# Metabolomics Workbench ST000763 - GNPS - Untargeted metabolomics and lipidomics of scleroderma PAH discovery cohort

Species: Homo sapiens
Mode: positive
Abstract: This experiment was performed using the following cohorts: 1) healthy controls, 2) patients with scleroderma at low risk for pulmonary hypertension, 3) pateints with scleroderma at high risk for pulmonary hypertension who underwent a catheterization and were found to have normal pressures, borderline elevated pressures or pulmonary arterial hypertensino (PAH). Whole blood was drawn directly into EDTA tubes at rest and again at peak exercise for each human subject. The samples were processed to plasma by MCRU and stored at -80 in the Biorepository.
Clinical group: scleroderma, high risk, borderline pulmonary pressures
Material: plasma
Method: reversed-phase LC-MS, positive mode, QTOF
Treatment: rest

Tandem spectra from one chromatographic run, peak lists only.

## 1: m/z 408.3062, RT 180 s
strong (>30%): 149.0228 250.1765 391.2830 408.3118
medium (5-30%): 167.0343 221.1735 266.1732 362.3097 391.3412 406.2881

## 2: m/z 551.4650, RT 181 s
strong (>30%): 533.4542 551.4700
medium (5-30%): 251.1948 389.3471 401.3400 497.4268 515.4480
weak (<5%): 487.4557 491.1813 534.2798

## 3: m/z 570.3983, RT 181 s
strong (>30%): 377.3410
medium (5-30%): 401.3368 499.4449 517.3541 517.4596 535.4628 553.3698 553.4802
weak (<5%): 419.3488 443.3604

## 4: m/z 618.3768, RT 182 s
strong (>30%): 88.1134 618.3788
medium (5-30%): 531.2759 573.3151
weak (<5%): 119.0874 161.1307 263.1271 337.2361 338.2370 435.1690

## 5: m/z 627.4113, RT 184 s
strong (>30%): 219.1730 434.3665 610.4024
medium (5-30%): 59.0622 433.3707 505.1842 567.3680 610.4530 610.4968
weak (<5%): 168.0743

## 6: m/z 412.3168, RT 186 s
strong (>30%): 352.3112
medium (5-30%): 100.1130 275.2585 330.2564 351.3052 377.3407 395.3486 395.3651 412.3191
weak (<5%): 371.1593

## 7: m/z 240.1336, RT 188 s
strong (>30%): 127.0865 240.1348
medium (5-30%): 85.0407 155.1165 198.0915 198.1267
weak (<5%): 84.0809 149.0242 164.0757 195.1200

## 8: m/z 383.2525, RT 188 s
strong (>30%): 323.2249 383.2544

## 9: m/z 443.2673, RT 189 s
strong (>30%): 323.2245 443.2620
medium (5-30%): 309.2089 383.2441 383.2800

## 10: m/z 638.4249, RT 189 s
strong (>30%): 638.4234
medium (5-30%): 59.0628
weak (<5%): 363.1758 419.2371 582.2496 593.3547 603.5154 620.2857 621.2994 621.3312

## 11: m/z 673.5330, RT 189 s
strong (>30%): 329.2425 673.5347
medium (5-30%): 367.2829 389.2624
weak (<5%): 613.4992

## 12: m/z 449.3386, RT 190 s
strong (>30%): 59.0632 367.2827 449.3389
medium (5-30%): 104.9913 243.0210 315.2290 389.2599
weak (<5%): 337.0243 353.1783 366.1806

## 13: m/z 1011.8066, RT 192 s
strong (>30%): 667.5130 1011.8105
medium (5-30%): 727.5391 951.7784
weak (<5%): 309.2129 653.4979 951.6926

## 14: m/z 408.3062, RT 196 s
strong (>30%): 149.0229 391.2838
medium (5-30%): 167.0338 221.1726 250.1766 279.1574 408.3058
weak (<5%): 71.0879 113.1323 261.1472

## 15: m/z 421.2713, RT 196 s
strong (>30%): 169.0270 421.2711
medium (5-30%): 112.9997 256.9979
weak (<5%): 88.1103 89.0628 186.0834 322.3058 339.2108 363.2047

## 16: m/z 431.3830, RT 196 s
strong (>30%): 431.3856
medium (5-30%): 147.1189 161.0367 181.1570 244.1946 244.2538 348.2161 413.3387
weak (<5%): 396.3739 414.3290

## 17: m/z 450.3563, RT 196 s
strong (>30%): 59.0619 349.2399 415.3549
medium (5-30%): 60.0833 88.1141 149.0220 151.0763 391.2766 415.2474 433.3676

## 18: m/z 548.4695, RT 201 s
strong (>30%): 119.0844 531.2714 531.4387 548.4648
medium (5-30%): 133.0665 251.2001 279.2317 411.1750 495.4140 513.4268

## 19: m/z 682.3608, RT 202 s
strong (>30%): 637.3324 682.3672
weak (<5%): 59.0629 353.1882 581.2772 665.3511

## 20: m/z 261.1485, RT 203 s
strong (>30%): 98.9759 99.9791 140.0013 160.0346
medium (5-30%): 159.0301 159.9995 178.0601 201.0242 201.0640 220.1019

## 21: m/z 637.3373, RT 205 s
strong (>30%): 581.2465
medium (5-30%): 59.0636 337.0294 353.1901 393.0866 525.1605 525.1836 592.4875 601.4299 619.4009

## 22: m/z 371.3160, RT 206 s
strong (>30%): 129.0539 371.3114
medium (5-30%): 59.0653 88.1133 101.0574 147.0604 241.1857 259.1860 326.2853 354.3453

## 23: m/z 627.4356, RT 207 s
strong (>30%): 627.4324
medium (5-30%): 59.0636 567.3803
weak (<5%): 413.2701 564.4995 564.5153 591.3550 595.4481 609.4391 625.4477

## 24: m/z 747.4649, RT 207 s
strong (>30%): 506.1892 562.2545 618.3144 674.3771 747.4718
medium (5-30%): 276.0995 400.1530 438.2000 600.2982 730.4401

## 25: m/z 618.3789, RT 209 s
strong (>30%): 618.3757
medium (5-30%): 88.1126
weak (<5%): 506.1835 531.2792 577.2031

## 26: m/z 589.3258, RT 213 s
strong (>30%): 589.3273
medium (5-30%): 59.0632
weak (<5%): 199.1406 293.1893 317.1685 545.1512 553.4142 571.3836 571.4681 572.4839

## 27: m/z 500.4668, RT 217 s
strong (>30%): 100.1137 102.1284
medium (5-30%): 88.1147 401.3672 417.1850 447.4291 459.3404 465.2881 465.4064 483.3507

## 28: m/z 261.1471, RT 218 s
strong (>30%): 98.9778 99.9808 141.0070 159.0327 201.0663
medium (5-30%): 140.0003 158.9971 160.0372 219.1298 220.1118

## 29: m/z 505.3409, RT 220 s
strong (>30%): 505.3379
medium (5-30%): 59.0627
weak (<5%): 115.0879 133.0663 392.2921 429.3573 447.3781 470.3566 487.4194 488.2939

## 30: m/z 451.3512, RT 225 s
strong (>30%): 59.0636 451.3525
medium (5-30%): 60.0649 60.0829 149.0213 348.3174 392.2957 416.3576 434.3682 434.3884

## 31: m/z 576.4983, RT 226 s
strong (>30%): 279.2318 559.4711 576.4932
medium (5-30%): 523.4498 541.4594

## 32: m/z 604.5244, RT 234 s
strong (>30%): 604.5161
medium (5-30%): 214.1522
weak (<5%): 197.1267 199.0211 200.0257 325.2096 413.2610 544.3856 586.4854 587.3857

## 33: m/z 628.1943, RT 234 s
strong (>30%): 355.0698 371.1016 628.1940
medium (5-30%): 223.0635 266.9993 281.0514 297.0839 341.0180 429.0893 445.1198

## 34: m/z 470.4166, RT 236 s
strong (>30%): 435.3838 470.4159
medium (5-30%): 88.1139 100.1132 393.2472 407.3882 410.2874 421.3625 435.4171 453.3886

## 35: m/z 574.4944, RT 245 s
strong (>30%): 419.4244 437.4347 465.4308 539.4614 557.4670
medium (5-30%): 401.4143 521.4551

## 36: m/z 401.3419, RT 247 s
strong (>30%): 88.1133 89.1175 341.0948 356.1147 383.3384 401.3405
medium (5-30%): 59.0611 318.2232 384.3269 384.3615

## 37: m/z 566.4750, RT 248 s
strong (>30%): 369.3516
medium (5-30%): 88.1131
weak (<5%): 147.1165 531.4216

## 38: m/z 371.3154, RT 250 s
strong (>30%): 129.0543 371.3129
medium (5-30%): 59.0624 88.1126 101.0595 111.0435 147.0670 241.1798 259.1887 259.2018

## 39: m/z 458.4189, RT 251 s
strong (>30%): 88.1131 398.2971 458.4180
medium (5-30%): 286.1712 423.3853 441.3936
weak (<5%): 173.0476 325.3061 405.3838 441.3150

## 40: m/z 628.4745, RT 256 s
strong (>30%): 628.4763
medium (5-30%): 177.0907 611.4280
weak (<5%): 119.0854 133.0651 238.1537 331.2996 415.2335 477.3524 569.3512

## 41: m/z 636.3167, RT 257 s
strong (>30%): 619.2943
medium (5-30%): 589.2837 636.3195
weak (<5%): 563.2334

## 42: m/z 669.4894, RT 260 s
strong (>30%): 669.4871
medium (5-30%): 486.4272 610.4194
weak (<5%): 59.0626 279.0977 446.4380 584.4661 606.4683 667.3538

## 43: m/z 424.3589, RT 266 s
strong (>30%): 239.1483 407.3357 424.3632
medium (5-30%): 88.1138 89.0617 133.0853 325.2866 325.3220 337.2234 389.3022

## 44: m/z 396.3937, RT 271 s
strong (>30%): 59.0636 396.3925
medium (5-30%): 88.1143 239.1436 309.1976 313.1780 351.3452 378.2537 379.2895 379.3526

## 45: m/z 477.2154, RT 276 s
strong (>30%): 335.1769 361.0959 417.1586
medium (5-30%): 215.1417 223.0506 243.1741 271.2042 279.1144 305.0327 477.2166

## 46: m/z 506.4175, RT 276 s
strong (>30%): 88.1129 506.4224
medium (5-30%): 88.0783 321.0290 377.0782 377.0946 433.1566 489.2162
weak (<5%): 504.8145

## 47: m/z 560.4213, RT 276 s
strong (>30%): 560.4221
medium (5-30%): 88.1147
weak (<5%): 361.1998

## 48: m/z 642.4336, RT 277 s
strong (>30%): 625.3215
medium (5-30%): 512.1874 513.1950 569.2602 625.3994
weak (<5%): 456.1295 568.2559 642.4417

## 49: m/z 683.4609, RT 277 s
strong (>30%): 623.3152
medium (5-30%): 510.1909 511.1900 566.2495 567.2522 622.3119
weak (<5%): 454.1254 500.4432 621.3114 624.4302

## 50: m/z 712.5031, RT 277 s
strong (>30%): 88.1136 621.3118 694.3602
medium (5-30%): 89.1160 90.1217 184.0745 509.1761 622.3005 643.2914 644.3112

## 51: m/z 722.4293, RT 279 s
strong (>30%): 102.1289 621.3088 722.4245
medium (5-30%): 509.1834
weak (<5%): 565.2463

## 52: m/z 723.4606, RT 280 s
strong (>30%): 102.1289 622.3120
medium (5-30%): 103.1320 510.1880 621.3083
weak (<5%): 509.1873 566.2507

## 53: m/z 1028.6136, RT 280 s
strong (>30%): 621.3093 638.3358
medium (5-30%): 565.2466 1028.6078
weak (<5%): 509.1834

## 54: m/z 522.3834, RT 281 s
strong (>30%): 350.3788 368.3890 504.3826
medium (5-30%): 155.0113 184.0744 448.3492 448.3672 487.4559 520.7198
weak (<5%): 337.2614

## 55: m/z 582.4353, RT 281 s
strong (>30%): 413.3244 431.3334 565.2469 565.4103
medium (5-30%): 129.0564 267.2669 279.1172 453.1243 509.1866
weak (<5%): 547.4826

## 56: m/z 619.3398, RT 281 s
strong (>30%): 431.1179
medium (5-30%): 560.1838

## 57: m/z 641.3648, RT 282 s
strong (>30%): 624.3175
medium (5-30%): 511.1908 512.1929 567.2507 568.2553
weak (<5%): 455.1264 456.1310 623.3158

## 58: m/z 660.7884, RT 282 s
strong (>30%): 621.3112 652.2648
medium (5-30%): 184.0768

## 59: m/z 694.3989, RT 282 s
strong (>30%): 694.3973
medium (5-30%): 74.0982 579.5327 621.3080
weak (<5%): 184.0734 509.1827 565.2509

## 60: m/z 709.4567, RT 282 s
strong (>30%): 88.1132
medium (5-30%): 89.1165 707.1448
weak (<5%): 621.3056 622.3188
